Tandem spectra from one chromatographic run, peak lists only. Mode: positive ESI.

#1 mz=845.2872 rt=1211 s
785.530 100.0
786.615 75.4
784.674 26.2
184.154 22.9
464.438 21.6
832.552 17.2
661.641 14.1
797.670 8.2
833.434 8.1
798.666 8.1
673.614 7.1
756.708 7.0
547.308 6.5
718.634 5.2
816.589 5.1
662.817 4.5
742.524 4.5
757.614 4.2
494.427 4.0
826.856 3.8
813.662 3.6
804.197 3.5

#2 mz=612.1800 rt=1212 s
357.067 100.0
355.070 63.9
356.070 43.1
221.084 37.9
149.045 21.9
402.982 18.6
281.051 18.2
285.009 17.4
223.081 14.9
417.035 13.9
287.007 13.7
299.061 13.0
283.048 12.6
266.999 11.1
222.085 10.9
239.095 10.5
301.059 10.0
286.010 9.9
268.996 8.1
282.052 7.9
401.985 7.3
147.065 6.5

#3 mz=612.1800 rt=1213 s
356.987 100.0
354.992 59.2
356.021 41.8
579.007 7.8
372.983 5.5
282.971 4.6
280.969 4.2
221.033 3.9
371.009 2.6
223.031 2.3
282.076 2.3
595.176 2.3
372.027 2.1
266.902 1.7
268.906 1.6
417.026 1.5
222.067 1.3
491.005 1.0

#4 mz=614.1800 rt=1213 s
357.067 100.0
359.065 62.3
358.068 51.5
356.070 32.6
223.081 30.1
221.084 27.2
149.045 21.4
355.070 20.7
283.049 20.7
287.007 20.5
404.980 15.7
222.085 14.7
301.059 14.0
402.982 13.2
151.041 12.1
419.033 12.0
285.009 11.1
268.996 11.0
417.034 9.9
403.982 9.5
281.051 8.6
282.052 8.5

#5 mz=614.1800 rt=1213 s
357.013 100.0
359.007 64.4
358.019 43.0
356.052 27.1
355.023 17.1
581.049 8.3
596.985 5.1
283.005 4.7
375.049 3.8
223.035 3.8
373.033 3.8
374.087 3.0
282.006 2.6
221.111 2.5
222.119 2.2
283.957 2.1
285.063 2.1
280.934 1.7
372.163 1.6
580.240 1.4
269.087 1.3
419.015 1.2

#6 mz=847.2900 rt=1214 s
787.476 100.0
788.490 26.5
719.203 16.3
184.060 15.6
544.400 12.4
664.623 12.3
682.445 11.5
651.666 11.5
811.472 10.4
837.562 7.9
674.680 7.3
545.376 7.2
716.714 6.9
506.618 5.8
756.733 5.7
829.770 5.3
623.517 3.9
706.743 3.7
552.311 3.6
809.442 3.4
705.054 3.3
415.185 3.3

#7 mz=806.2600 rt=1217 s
237.079 100.0
239.076 25.0
238.080 23.7
311.098 5.8
163.060 2.7
313.095 2.6
223.064 2.5
312.100 1.9
184.073 1.7
207.069 1.7

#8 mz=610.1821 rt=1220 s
355.070 100.0
221.084 30.3
281.051 20.0
285.010 18.8
400.984 15.3
149.045 13.9
299.062 12.7
266.999 10.4
415.037 10.0
239.095 8.6
147.066 4.7
418.995 4.2
344.977 3.4
326.965 2.5
489.056 2.3
167.055 1.9
225.042 1.8
341.018 1.0
371.100 1.0

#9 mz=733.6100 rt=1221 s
184.073 100.0
185.077 25.5
186.077 10.6
125.000 2.2

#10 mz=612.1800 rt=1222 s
357.067 100.0
355.070 65.5
356.070 39.5
221.084 35.2
149.045 21.3
402.982 19.0
285.009 17.5
281.051 16.7
287.006 15.8
223.080 15.0
417.034 12.7
299.062 12.0
283.048 11.9
222.085 10.6
266.998 9.9
301.059 9.8
239.095 9.7
268.996 7.4
286.010 6.9
400.981 6.4
147.065 5.8
151.042 5.8

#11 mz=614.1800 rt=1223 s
357.067 100.0
359.065 63.3
358.068 49.9
287.006 43.5
221.084 36.7
356.071 31.7
223.080 29.0
149.045 26.1
404.981 24.9
283.047 23.4
355.070 20.5
268.996 20.1
222.085 17.8
301.059 17.6
402.981 17.3
151.041 17.1
285.010 16.2
281.052 13.8
419.031 12.3
266.999 9.7
288.007 9.6
286.011 9.4

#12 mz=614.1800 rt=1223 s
357.084 100.0
359.082 64.5
358.097 43.8
356.095 25.8
355.069 16.5
581.167 9.2
597.070 7.9
375.131 4.8
283.029 4.7
372.986 4.5
374.219 3.7
223.220 2.9
285.151 2.4
221.134 2.3
360.070 2.2
269.143 1.8
284.080 1.7
282.218 1.6
493.170 1.3
224.145 1.3

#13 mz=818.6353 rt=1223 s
760.514 100.0
759.463 33.4
183.980 21.4
758.398 6.1
690.048 4.5
788.985 3.3
552.439 2.6
504.318 2.3
676.856 2.2
677.616 2.0
505.201 1.6
690.667 1.4
750.534 1.4
479.272 1.4
801.614 1.3
526.270 1.2

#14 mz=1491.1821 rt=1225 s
943.526 100.0
760.502 83.2
731.541 53.1
774.621 8.6
745.603 2.8
863.629 1.9
1431.986 1.9
884.491 1.5
944.261 1.5
713.575 1.5
914.645 1.1

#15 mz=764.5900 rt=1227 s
184.073 100.0
186.078 46.0
185.077 41.6
187.081 10.0
125.000 3.6
188.082 1.8
127.004 1.5
504.347 1.1
764.592 1.0

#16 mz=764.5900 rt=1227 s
183.977 100.0
185.984 59.1
185.004 54.5
187.061 14.2
188.115 3.3
623.554 2.8
636.995 2.2
343.170 1.8
478.380 1.7
705.428 1.4
498.458 1.3
504.260 1.2
508.377 1.1

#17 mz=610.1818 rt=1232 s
355.070 100.0
221.084 29.7
281.051 21.0
285.010 18.1
400.984 16.4
149.045 14.7
299.061 12.9
266.999 11.2
415.037 10.8
239.095 10.2
147.065 5.3
418.994 3.8
344.976 3.1
326.965 2.9
489.056 2.4
225.043 2.2
167.055 1.8
373.080 1.2
341.017 1.2
371.102 1.2

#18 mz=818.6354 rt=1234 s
760.525 100.0
759.461 59.8
184.080 51.8
676.767 51.3
677.432 25.2
675.754 20.4
504.290 19.1
506.380 11.7
666.072 8.7
505.371 8.4
552.296 8.1
507.381 7.2
635.559 6.2
526.237 6.2
689.919 4.9
758.552 4.7
527.293 4.2
786.437 3.6
519.972 3.4
769.068 3.0
528.347 2.9
800.512 2.8

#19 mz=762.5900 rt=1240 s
184.024 100.0
185.014 32.8
186.005 13.6
378.315 3.4
744.582 1.4
385.336 1.3
497.409 1.2

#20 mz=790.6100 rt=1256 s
184.073 100.0
186.077 41.0
185.077 38.8
187.081 8.6
125.000 4.6
649.517 1.9
127.004 1.2

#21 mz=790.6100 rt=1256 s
184.007 100.0
185.020 45.9
186.024 41.4
649.500 14.3
747.406 13.8
187.021 8.6
188.086 2.2
731.605 2.2
527.329 1.5
506.323 1.2
667.467 1.2
526.378 1.1

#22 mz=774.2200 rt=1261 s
184.035 100.0
237.042 93.8
503.015 28.1
429.118 17.1
311.098 12.5
741.067 10.0
281.105 8.5
206.997 7.2
371.049 5.9
725.206 5.3
385.144 5.0
355.054 4.5
649.538 3.4
757.273 3.1
223.103 2.0
510.405 1.7
724.531 1.6
237.905 1.6
205.026 1.6
731.522 1.4
299.102 1.3
730.565 1.2

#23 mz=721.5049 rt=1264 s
184.048 100.0
280.303 43.8
597.504 36.9
661.379 24.0
663.448 21.9
643.429 16.7
704.448 16.2
208.217 15.8
425.480 12.8
581.186 12.5
596.434 11.8
479.354 8.4
580.397 7.8
441.118 7.6
685.348 6.9
660.433 6.0
429.246 5.0
702.509 4.8
279.171 4.7
244.868 4.5
397.065 4.4
609.024 3.8

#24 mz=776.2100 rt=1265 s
184.073 100.0
237.079 15.4
185.077 13.6
239.076 4.1
238.080 3.9
281.051 2.7
299.062 2.0
417.036 1.9
125.000 1.7
341.018 1.6
431.085 1.5
283.048 1.4
355.072 1.4
505.107 1.3
357.067 1.3
163.060 1.2
149.045 1.2
343.014 1.2

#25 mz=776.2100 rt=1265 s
184.014 100.0
237.055 51.3
390.214 30.2
239.033 25.7
505.057 25.6
185.011 23.6
238.055 15.8
651.522 15.7
743.083 13.1
522.366 12.0
387.284 10.1
758.820 9.7
744.588 8.8
732.562 8.7
504.189 8.6
503.090 7.9
311.071 7.7
385.146 7.0
429.029 6.7
431.137 6.6
727.233 6.2
207.028 5.8

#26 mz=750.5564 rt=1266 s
184.073 100.0
146.982 32.5
185.077 21.6
626.520 16.2
604.539 8.2
186.078 6.0
361.273 4.5
387.289 4.4
625.510 3.6
390.275 2.5
603.533 2.4
95.085 1.7
140.086 1.7
607.385 1.6
147.983 1.4
532.505 1.4
590.005 1.4
664.613 1.4
427.913 1.3
133.101 1.3
667.214 1.3
166.791 1.3

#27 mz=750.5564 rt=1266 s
626.492 100.0
625.529 71.8
184.025 44.1
390.211 30.2
364.237 15.9
663.463 9.8
392.232 9.5
707.526 7.8
185.079 7.6
361.227 7.2
732.498 6.0
609.554 5.7
387.383 5.3
604.565 4.4
603.645 4.0
359.312 3.8
706.736 2.5
186.041 2.3
627.442 1.5
652.704 1.2
525.678 1.2
496.374 1.2

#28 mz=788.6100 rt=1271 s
183.980 100.0
184.973 22.6
185.961 5.6
504.193 2.5
525.420 1.2
745.458 1.2
524.350 1.0
526.380 1.0

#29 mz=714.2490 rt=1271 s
237.052 100.0
311.098 15.2
371.058 10.4
355.041 7.9
385.106 7.1
207.006 7.0
445.078 5.5
459.097 4.7
223.010 3.5
533.044 3.0
429.067 2.7
607.216 2.5
237.802 2.4
221.067 1.6
378.171 1.3
682.234 1.1

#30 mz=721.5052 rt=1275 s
184.073 100.0
185.077 26.4
186.078 15.6
125.000 2.9

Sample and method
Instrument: LTQ Velos ETD
Run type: pooled QC
Method: LC-MS/MS lipidomics, positive mode
Data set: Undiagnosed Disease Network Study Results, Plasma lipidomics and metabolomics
